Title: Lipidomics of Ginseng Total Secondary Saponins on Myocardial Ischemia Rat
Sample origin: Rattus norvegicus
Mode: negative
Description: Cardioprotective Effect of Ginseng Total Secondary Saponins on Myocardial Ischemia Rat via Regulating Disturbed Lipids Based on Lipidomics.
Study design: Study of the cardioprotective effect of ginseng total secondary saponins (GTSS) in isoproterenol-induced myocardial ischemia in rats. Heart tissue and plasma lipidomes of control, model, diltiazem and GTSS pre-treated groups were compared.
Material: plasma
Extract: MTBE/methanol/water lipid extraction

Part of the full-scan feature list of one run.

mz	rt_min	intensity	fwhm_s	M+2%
774.530	11.95	5.7e4	4	-
733.551	11.95	3.9e4	7	11
874.560	11.97	5.3e5	5	13
942.550	11.97	2.4e4	5	-
437.280	11.97	2.0e4	4	-
836.546	11.97	1.7e4	5	-
900.577	11.97	1.4e4	5	-
864.532	11.97	1.3e4	7	-
891.552	11.97	1.1e4	5	-
832.515	11.97	8.4e3	7	-
857.518	11.99	7.4e5	5	12
824.546	11.99	8.9e4	9	-
428.759	11.99	2.6e4	5	-
925.507	11.99	2.2e4	4	13
833.519	12.02	1.5e5	5	12
800.546	12.02	1.5e5	5	12
847.598	12.02	1.2e4	5	-
868.533	12.02	8.3e3	5	-
782.499	12.04	4.6e4	5	11
763.562	12.04	1.0e4	7	-
883.535	12.06	1.9e5	7	13
786.509	12.06	1.5e4	4	-
413.280	12.06	1.1e4	7	-
826.560	12.08	6.3e5	5	11
894.549	12.08	2.6e4	4	-
816.532	12.08	1.3e4	4	-
766.540	12.08	1.3e4	4	-
843.551	12.08	1.1e4	4	-
413.782	12.08	9.9e3	3	-
859.536	12.10	7.7e4	6	14
812.545	12.10	4.4e4	4	-
808.514	12.10	3.2e4	5	15
846.520	12.10	8.1e3	4	-
788.546	12.13	4.6e4	6	43
918.550	12.13	3.4e4	8	17
840.532	12.13	2.4e4	8	30
867.552	12.13	1.7e4	10	-
850.560	12.15	2.2e6	6	12
425.280	12.15	6.3e4	6	-
425.286	12.15	1.9e4	6	-
